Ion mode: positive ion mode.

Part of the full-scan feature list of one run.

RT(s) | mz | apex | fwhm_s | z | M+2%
263 | 143.961 | 9.1e0 | 3 | - | -
264 | 197.081 | 5.0e1 | 4 | - | -
264 | 518.207 | 2.9e1 | 2 | - | -
264 | 339.076 | 3.2e1 | 4 | - | -
264 | 112.017 | 1.7e1 | 2 | - | -
265 | 337.054 | 3.5e1 | 5 | - | -
265 | 814.128 | 1.1e1 | 5 | - | -
265 | 841.113 | 4.3e1 | 3 | - | -
265 | 484.238 | 3.1e1 | 6 | - | -
265 | 1381.363 | 2.9e1 | 2 | - | -
266 | 791.214 | 4.3e1 | 5 | - | -
266 | 840.112 | 4.1e1 | 4 | - | -
266 | 1249.336 | 3.1e1 | 3 | - | -
266 | 625.411 | 3.0e1 | 3 | - | -
266 | 340.052 | 2.5e1 | 3 | - | -
266 | 1466.284 | 1.9e1 | 3 | - | -
266 | 630.229 | 1.5e1 | 3 | - | -
266 | 1251.338 | 1.2e1 | 3 | - | -
266 | 821.195 | 1.2e1 | 3 | - | -
266 | 626.953 | 3.8e1 | 2 | - | -
266 | 421.568 | 9.1e0 | 4 | - | -
267 | 577.144 | 2.1e1 | 7 | - | -
268 | 804.075 | 1.4e1 | 4 | - | -
268 | 139.984 | 9.6e0 | 8 | - | -
269 | 114.969 | 1.4e1 | 4 | - | -
269 | 117.932 | 7.1e0 | 4 | - | -
269 | 737.088 | 4.3e1 | 4 | - | -
269 | 736.735 | 2.3e1 | 4 | 3 | -
270 | 130.008 | 1.8e1 | 6 | - | -
271 | 171.994 | 1.7e1 | 13 | - | -
271 | 497.204 | 1.1e1 | 3 | - | -
271 | 112.957 | 1.4e1 | 7 | - | -
272 | 578.154 | 1.3e1 | 5 | - | -
272 | 565.145 | 4.5e1 | 6 | - | -
273 | 159.961 | 1.2e1 | 3 | - | -
273 | 624.160 | 9.1e0 | 6 | - | -
273 | 111.984 | 2.2e1 | 9 | - | -
274 | 141.959 | 3.7e1 | 13 | - | -
274 | 147.046 | 1.6e1 | 4 | - | -
274 | 772.346 | 8.6e0 | 6 | - | -
276 | 143.120 | 1.8e1 | 3 | - | -
276 | 759.163 | 1.2e1 | 3 | - | -
277 | 171.116 | 1.5e1 | 4 | - | -
277 | 241.879 | 9.1e0 | 6 | - | -
278 | 186.957 | 4.2e1 | 17 | - | -
278 | 115.964 | 1.3e1 | 4 | - | -
278 | 114.970 | 1.2e1 | 6 | - | -
278 | 100.507 | 1.2e1 | 7 | - | -
279 | 767.155 | 4.4e1 | 3 | - | -
279 | 590.100 | 1.1e1 | 3 | - | -
279 | 369.118 | 1.5e1 | 4 | - | -
280 | 128.949 | 4.7e1 | 4 | - | -
280 | 154.986 | 1.8e1 | 4 | - | -
280 | 115.959 | 1.7e1 | 3 | - | -
280 | 433.013 | 1.7e1 | 2 | - | -
280 | 143.960 | 9.0e0 | 5 | - | -
281 | 169.979 | 1.9e1 | 6 | - | -
281 | 609.172 | 3.8e1 | 4 | - | -
281 | 209.074 | 7.3e0 | 5 | - | -
282 | 313.139 | 2.3e1 | 5 | - | -
282 | 344.248 | 1.7e1 | 4 | - | -
282 | 577.144 | 4.4e1 | 5 | - | -
282 | 351.988 | 2.9e1 | 3 | - | -
282 | 565.159 | 1.9e1 | 3 | - | -
282 | 522.205 | 1.8e1 | 4 | - | -
282 | 182.968 | 1.2e1 | 4 | - | -
282 | 110.012 | 7.1e0 | 5 | - | -
283 | 112.018 | 1.6e1 | 5 | - | -
283 | 614.032 | 1.3e1 | 3 | - | -
283 | 579.163 | 1.1e1 | 5 | - | -
283 | 361.149 | 1.1e1 | 4 | - | -
283 | 114.970 | 1.2e1 | 5 | - | -
284 | 156.974 | 1.6e1 | 6 | - | -
285 | 159.969 | 1.7e1 | 5 | - | -
285 | 145.920 | 7.9e0 | 5 | - | -
285 | 149.025 | 7.1e0 | 3 | - | -
285 | 102.013 | 1.1e1 | 9 | - | -
286 | 177.052 | 9.5e0 | 4 | - | -
287 | 141.959 | 4.2e1 | 7 | - | -
287 | 110.019 | 2.2e1 | 5 | - | -
287 | 111.019 | 4.9e1 | 33 | - | -
287 | 801.224 | 3.9e1 | 2 | - | -
288 | 111.982 | 2.2e1 | 10 | - | -
288 | 355.116 | 1.2e1 | 4 | - | -
288 | 577.149 | 5.2e1 | 4 | 1 | -
288 | 596.156 | 2.1e1 | 10 | - | -
289 | 100.512 | 1.3e1 | 8 | - | -
289 | 171.993 | 1.2e1 | 3 | - | -
289 | 100.507 | 1.1e1 | 5 | - | -
290 | 112.015 | 2.2e1 | 10 | - | -
290 | 130.007 | 1.7e1 | 11 | - | -
290 | 169.978 | 1.6e1 | 6 | - | -
290 | 115.965 | 1.5e1 | 9 | - | -
290 | 110.017 | 1.3e1 | 4 | - | -
291 | 1657.354 | 1.2e1 | 3 | - | -
292 | 815.175 | 3.0e1 | 4 | - | -
292 | 334.984 | 2.4e1 | 4 | - | -
292 | 801.886 | 2.3e1 | 2 | - | -
292 | 797.671 | 3.1e1 | 4 | - | -
292 | 158.002 | 2.9e1 | 9 | - | -
293 | 794.149 | 4.5e1 | 3 | - | -
293 | 1595.327 | 4.2e1 | 4 | - | -
293 | 1594.302 | 3.8e1 | 3 | - | -
293 | 1541.392 | 3.3e1 | 2 | - | -
293 | 813.170 | 3.0e1 | 3 | - | -
293 | 195.062 | 2.7e1 | 3 | - | -
293 | 211.133 | 2.2e1 | 3 | - | -
293 | 742.766 | 1.4e1 | 4 | - | -
293 | 757.211 | 9.1e0 | 4 | - | -
293 | 859.155 | 7.1e0 | 4 | - | -
294 | 793.173 | 5.3e1 | 4 | - | -
294 | 413.065 | 4.3e1 | 4 | 2 | -
294 | 810.123 | 1.9e1 | 5 | - | -
295 | 625.171 | 3.4e1 | 4 | - | -
295 | 562.043 | 1.8e1 | 3 | - | -
295 | 143.960 | 9.1e0 | 4 | - | -
295 | 114.972 | 1.2e1 | 6 | - | -
295 | 711.108 | 1.2e1 | 3 | - | -
295 | 525.134 | 7.1e0 | 3 | - | -
296 | 385.123 | 4.9e1 | 5 | - | -
296 | 596.258 | 2.2e1 | 3 | - | -
296 | 100.506 | 1.3e1 | 8 | - | -
297 | 156.965 | 1.4e1 | 4 | - | -
298 | 159.967 | 1.7e1 | 7 | - | -
298 | 117.940 | 1.0e1 | 4 | - | -
299 | 182.189 | 4.5e1 | 5 | - | -
299 | 169.978 | 1.3e1 | 4 | - | -
299 | 355.120 | 4.2e1 | 5 | - | -
300 | 186.957 | 4.6e1 | 10 | - | -
300 | 742.208 | 9.1e0 | 6 | - | -
301 | 672.190 | 2.6e1 | 3 | - | -
301 | 139.986 | 8.1e0 | 9 | - | -
301 | 102.011 | 1.2e1 | 3 | - | -
302 | 578.161 | 3.4e1 | 6 | - | -
302 | 189.089 | 2.1e1 | 4 | - | -
302 | 112.958 | 1.4e1 | 8 | - | -
303 | 209.148 | 2.1e1 | 5 | - | -
303 | 581.141 | 8.1e0 | 3 | - | -
304 | 158.000 | 2.7e1 | 5 | - | -
304 | 130.005 | 1.3e1 | 9 | - | -
305 | 110.019 | 1.6e1 | 7 | - | -
306 | 143.039 | 1.2e1 | 4 | - | -
306 | 159.969 | 1.0e1 | 6 | - | -
306 | 159.961 | 1.6e1 | 5 | - | -
306 | 127.039 | 1.2e1 | 3 | - | -
308 | 838.712 | 1.5e1 | 4 | - | -
308 | 126.953 | 8.1e0 | 5 | - | -
308 | 115.967 | 1.8e1 | 14 | - | -
308 | 533.172 | 1.7e1 | 2 | - | -
309 | 351.071 | 2.5e1 | 5 | - | -
309 | 177.055 | 1.3e1 | 4 | - | -
309 | 802.209 | 4.4e1 | 5 | 1 | -
310 | 102.015 | 1.6e1 | 4 | - | -
310 | 171.995 | 1.5e1 | 12 | - | -
311 | 393.197 | 2.2e1 | 9 | - | -
311 | 145.936 | 1.3e1 | 5 | - | -
311 | 117.963 | 7.1e0 | 6 | - | -
312 | 145.929 | 1.7e1 | 13 | - | -
312 | 110.021 | 1.6e1 | 4 | - | -
313 | 503.188 | 3.9e1 | 3 | - | -
313 | 297.218 | 2.4e1 | 3 | - | -
313 | 159.962 | 1.4e1 | 5 | - | -
313 | 433.115 | 4.3e1 | 2 | - | -
313 | 111.979 | 2.1e1 | 3 | - | -
314 | 357.132 | 3.0e1 | 3 | - | -
314 | 655.185 | 2.9e1 | 2 | - | -
314 | 112.015 | 2.4e1 | 19 | - | -
314 | 509.135 | 1.0e1 | 3 | - | -
314 | 625.163 | 1.0e1 | 4 | - | -
315 | 449.095 | 1.3e1 | 4 | - | -
315 | 105.033 | 3.6e1 | 3 | - | -
315 | 401.160 | 1.9e1 | 4 | - | -
316 | 123.045 | 2.1e1 | 3 | - | -
316 | 186.956 | 4.7e1 | 15 | - | -
316 | 114.974 | 1.0e1 | 6 | - | -
317 | 862.178 | 2.1e1 | 3 | - | -
317 | 339.119 | 1.0e1 | 4 | - | -
317 | 534.244 | 9.1e0 | 3 | - | -
317 | 741.190 | 1.5e1 | 5 | - | -
318 | 589.071 | 3.3e1 | 4 | - | -
318 | 495.743 | 1.5e1 | 4 | - | -
318 | 591.086 | 1.5e1 | 5 | - | -
319 | 757.198 | 3.3e1 | 4 | - | -
319 | 633.073 | 3.1e1 | 5 | 1 | -
319 | 330.072 | 2.2e1 | 5 | - | -
319 | 1017.254 | 2.0e1 | 2 | - | -
319 | 526.118 | 1.8e1 | 3 | - | -
319 | 1531.285 | 5.1e1 | 4 | - | -
319 | 689.200 | 2.2e1 | 3 | - | -
319 | 509.117 | 2.1e1 | 5 | - | -
319 | 1018.218 | 1.0e1 | 3 | - | -
320 | 955.226 | 5.0e1 | 3 | - | -
320 | 117.957 | 8.4e0 | 4 | - | -
321 | 130.011 | 1.5e1 | 6 | - | -
321 | 117.937 | 1.0e1 | 4 | - | -
321 | 141.958 | 4.1e1 | 6 | - | -
321 | 195.140 | 1.8e1 | 4 | - | -
322 | 351.080 | 4.3e1 | 5 | - | -
322 | 133.100 | 3.6e1 | 3 | - | -
322 | 191.142 | 3.5e1 | 3 | - | -
322 | 182.987 | 1.0e1 | 5 | - | -
322 | 114.970 | 1.6e1 | 5 | - | -
323 | 112.013 | 2.3e1 | 3 | - | -
323 | 223.132 | 1.3e1 | 3 | - | -
323 | 159.960 | 9.1e0 | 5 | - | -
323 | 102.018 | 1.4e1 | 3 | - | -
324 | 110.020 | 2.0e1 | 5 | - | -
325 | 102.011 | 1.3e1 | 7 | - | -
326 | 449.102 | 2.2e1 | 4 | - | -
326 | 182.975 | 1.2e1 | 6 | - | -
326 | 111.520 | 8.1e0 | 8 | - | -
326 | 186.957 | 4.5e1 | 16 | - | -
326 | 110.016 | 1.8e1 | 5 | - | -
326 | 143.961 | 1.2e1 | 3 | - | -
327 | 775.198 | 1.5e1 | 4 | - | -
327 | 159.971 | 1.3e1 | 6 | - | -
328 | 112.957 | 1.4e1 | 3 | - | -
328 | 771.216 | 2.0e1 | 6 | - | -
329 | 149.021 | 7.8e0 | 4 | - | -
329 | 114.970 | 1.0e1 | 4 | - | -
330 | 139.024 | 1.2e1 | 7 | - | -
330 | 509.139 | 1.7e1 | 3 | - | -
331 | 112.017 | 2.7e1 | 12 | - | -
331 | 169.977 | 1.9e1 | 5 | - | -
332 | 746.197 | 3.4e1 | 5 | - | -
332 | 112.959 | 1.5e1 | 3 | - | -
332 | 546.051 | 1.3e1 | 3 | - | -
332 | 771.205 | 2.3e1 | 4 | - | -
332 | 711.180 | 2.0e1 | 5 | - | -
332 | 339.081 | 1.4e1 | 3 | - | -
332 | 653.183 | 1.2e1 | 2 | - | -
332 | 742.097 | 9.9e0 | 4 | - | -
333 | 111.986 | 2.0e1 | 5 | - | -
333 | 671.194 | 2.5e1 | 5 | - | -
333 | 672.194 | 2.0e1 | 3 | - | -
334 | 836.253 | 1.6e1 | 4 | - | -
334 | 130.003 | 1.2e1 | 5 | - | -
334 | 114.974 | 1.3e1 | 7 | - | -
335 | 102.014 | 1.6e1 | 8 | - | -
336 | 149.954 | 9.9e0 | 4 | - | -
337 | 158.006 | 2.8e1 | 8 | - | -
338 | 130.010 | 2.2e1 | 6 | - | -
338 | 156.965 | 1.3e1 | 4 | - | -
339 | 171.989 | 1.1e1 | 4 | - | -
340 | 112.014 | 2.4e1 | 6 | - | -
340 | 600.312 | 1.4e1 | 4 | - | -
340 | 551.124 | 2.3e1 | 3 | - | -
340 | 145.926 | 1.1e1 | 3 | - | -
341 | 143.956 | 1.0e1 | 3 | - | -
341 | 102.011 | 1.7e1 | 6 | - | -
341 | 429.112 | 1.1e1 | 3 | - | -
342 | 236.941 | 1.2e1 | 6 | - | -
342 | 110.020 | 1.4e1 | 6 | - | -
343 | 493.127 | 4.5e1 | 8 | - | -
343 | 739.167 | 1.6e1 | 4 | - | -
344 | 773.215 | 2.3e1 | 5 | - | -
345 | 100.508 | 1.6e1 | 18 | - | -
345 | 789.190 | 9.1e0 | 5 | - | -
345 | 186.956 | 4.9e1 | 14 | - | -
346 | 141.959 | 5.2e1 | 23 | - | -
346 | 303.891 | 9.1e0 | 3 | - | -
346 | 112.961 | 1.3e1 | 2 | - | -
346 | 437.174 | 8.1e0 | 3 | - | -
348 | 331.085 | 3.5e1 | 5 | - | -
348 | 139.988 | 1.5e1 | 4 | - | -
348 | 117.966 | 7.1e0 | 4 | - | -
348 | 330.075 | 1.9e1 | 5 | - | -
349 | 271.191 | 1.4e1 | 4 | - | -
349 | 111.984 | 2.5e1 | 23 | - | -
350 | 115.963 | 2.3e1 | 4 | - | -
350 | 745.216 | 8.5e0 | 4 | - | -
350 | 143.958 | 7.8e0 | 5 | - | -
351 | 112.956 | 1.0e1 | 3 | - | -
352 | 171.999 | 1.2e1 | 5 | - | -
353 | 227.023 | 2.6e1 | 3 | - | -
353 | 102.015 | 1.3e1 | 3 | - | -
353 | 140.997 | 8.1e0 | 4 | - | -
354 | 112.016 | 2.7e1 | 22 | - | -
355 | 775.179 | 2.7e1 | 3 | - | -
355 | 329.986 | 5.0e1 | 3 | - | -
355 | 121.030 | 2.6e1 | 3 | - | -
355 | 169.977 | 2.5e1 | 13 | - | -
355 | 1124.933 | 8.1e0 | 4 | - | -
356 | 117.937 | 1.1e1 | 4 | - | -
357 | 137.057 | 1.3e1 | 3 | - | -
357 | 130.002 | 1.6e1 | 4 | - | -
358 | 158.002 | 2.7e1 | 7 | - | -
358 | 111.518 | 1.1e1 | 23 | - | -
358 | 659.196 | 1.0e1 | 4 | - | -
358 | 145.931 | 1.3e1 | 6 | - | -
359 | 110.017 | 2.3e1 | 17 | - | -
359 | 171.989 | 1.9e1 | 4 | - | -
359 | 117.955 | 1.1e1 | 3 | - | -
359 | 687.186 | 2.5e1 | 2 | - | -
360 | 115.965 | 1.9e1 | 10 | - | -
360 | 745.190 | 1.6e1 | 3 | - | -
360 | 112.961 | 1.4e1 | 4 | - | -
361 | 126.956 | 7.5e0 | 4 | - | -
362 | 258.886 | 1.3e1 | 5 | - | -
362 | 154.990 | 1.6e1 | 7 | - | -
363 | 469.105 | 4.3e1 | 4 | - | -
363 | 112.957 | 1.5e1 | 14 | - | -
363 | 117.933 | 8.1e0 | 6 | - | -
364 | 156.971 | 1.1e1 | 6 | - | -
364 | 775.190 | 3.1e1 | 3 | - | -
365 | 660.203 | 3.1e1 | 4 | - | -
365 | 353.089 | 3.5e1 | 7 | - | -
367 | 331.081 | 3.0e1 | 4 | - | -
367 | 761.185 | 2.2e1 | 3 | - | -
367 | 186.956 | 4.6e1 | 8 | - | -
367 | 112.016 | 3.4e1 | 20 | - | -
368 | 671.178 | 3.2e1 | 5 | - | -
368 | 509.138 | 8.1e0 | 3 | - | -
368 | 113.017 | 8.1e0 | 5 | - | -
368 | 102.014 | 1.6e1 | 4 | - | -
368 | 777.212 | 1.1e1 | 4 | - | -
369 | 690.187 | 5.4e1 | 6 | - | -
369 | 141.960 | 4.4e1 | 26 | - | -
369 | 629.114 | 2.9e1 | 4 | - | -
369 | 1464.175 | 9.1e0 | 4 | - | -
369 | 102.010 | 1.0e1 | 3 | - | -
370 | 817.228 | 1.3e1 | 4 | - | -
370 | 111.522 | 8.1e0 | 7 | - | -
371 | 158.001 | 3.1e1 | 7 | - | -
371 | 159.963 | 1.5e1 | 9 | - | -
371 | 149.957 | 7.1e0 | 6 | - | -
372 | 156.963 | 1.2e1 | 3 | - | -
374 | 186.961 | 4.4e1 | 5 | - | -
374 | 1461.643 | 8.1e0 | 4 | - | -
375 | 303.892 | 9.1e0 | 4 | - | -
375 | 643.146 | 1.7e1 | 3 | - | -
376 | 258.884 | 8.1e0 | 7 | - | -
376 | 159.961 | 1.7e1 | 3 | - | -
377 | 126.959 | 1.1e1 | 5 | - | -
377 | 112.961 | 1.7e1 | 12 | - | -
377 | 100.512 | 1.4e1 | 7 | - | -
379 | 287.055 | 2.8e1 | 3 | - | -
379 | 110.016 | 2.2e1 | 6 | - | -
380 | 179.142 | 4.6e1 | 3 | - | -
380 | 142.964 | 9.1e0 | 5 | - | -
380 | 431.139 | 3.1e1 | 3 | - | -
380 | 161.133 | 2.6e1 | 3 | - | -
380 | 117.936 | 1.0e1 | 5 | - | -
381 | 169.971 | 1.5e1 | 4 | - | -
381 | 433.131 | 1.0e1 | 4 | - | -
381 | 159.964 | 1.6e1 | 4 | - | -
381 | 140.964 | 7.8e0 | 5 | - | -
382 | 154.989 | 1.9e1 | 6 | - | -
382 | 143.953 | 1.4e1 | 6 | - | -
382 | 102.008 | 1.1e1 | 5 | - | -
382 | 258.895 | 9.1e0 | 4 | - | -
382 | 110.020 | 2.0e1 | 3 | - | -
382 | 475.132 | 1.4e1 | 3 | - | -
383 | 145.932 | 1.8e1 | 5 | - | -
383 | 112.514 | 7.1e0 | 6 | - | -
383 | 478.142 | 3.1e1 | 4 | 1 | -
385 | 547.282 | 3.8e1 | 4 | - | -
385 | 600.326 | 1.5e1 | 2 | - | -
386 | 241.884 | 1.5e1 | 4 | - | -
387 | 171.996 | 1.9e1 | 2 | - | -
387 | 115.964 | 2.1e1 | 5 | - | -
388 | 111.983 | 2.7e1 | 6 | - | -
389 | 729.203 | 3.9e1 | 5 | - | -
389 | 731.194 | 9.1e0 | 2 | - | -
389 | 112.959 | 1.8e1 | 6 | - | -
389 | 420.104 | 1.6e1 | 4 | - | -
390 | 419.094 | 5.2e1 | 5 | - | -
390 | 156.969 | 1.8e1 | 12 | - | -
390 | 171.993 | 1.6e1 | 12 | - | -
391 | 111.986 | 2.8e1 | 6 | - | -
391 | 169.981 | 1.8e1 | 6 | - | -
391 | 130.006 | 1.2e1 | 11 | - | -
391 | 154.989 | 1.5e1 | 7 | - | -
392 | 158.002 | 3.1e1 | 12 | - | -
392 | 100.507 | 1.5e1 | 8 | - | -
392 | 117.929 | 1.0e1 | 5 | - | -
392 | 112.015 | 3.2e1 | 14 | - | -
392 | 139.987 | 1.8e1 | 9 | - | -
393 | 110.017 | 2.5e1 | 22 | - | -
393 | 149.954 | 1.4e1 | 5 | - | -
393 | 184.988 | 9.1e0 | 4 | - | -
395 | 117.934 | 1.2e1 | 4 | - | -
395 | 145.931 | 1.8e1 | 2 | - | -
396 | 102.013 | 1.4e1 | 8 | - | -
397 | 141.963 | 5.1e1 | 7 | - | -
398 | 241.886 | 1.5e1 | 3 | - | -
398 | 315.237 | 2.3e1 | 3 | - | -
398 | 143.032 | 8.1e0 | 9 | - | -
401 | 112.959 | 1.5e1 | 9 | - | -
401 | 169.978 | 2.5e1 | 12 | - | -
402 | 112.514 | 7.1e0 | 7 | - | -
403 | 130.010 | 1.6e1 | 7 | - | -
404 | 171.990 | 1.5e1 | 3 | - | -
404 | 117.936 | 8.1e0 | 5 | - | -
405 | 143.964 | 1.0e1 | 3 | - | -
407 | 112.017 | 3.7e1 | 11 | - | -
407 | 158.002 | 3.5e1 | 7 | - | -
407 | 141.963 | 4.7e1 | 6 | - | -
408 | 112.518 | 1.1e1 | 3 | - | -
409 | 117.932 | 9.2e0 | 3 | - | -
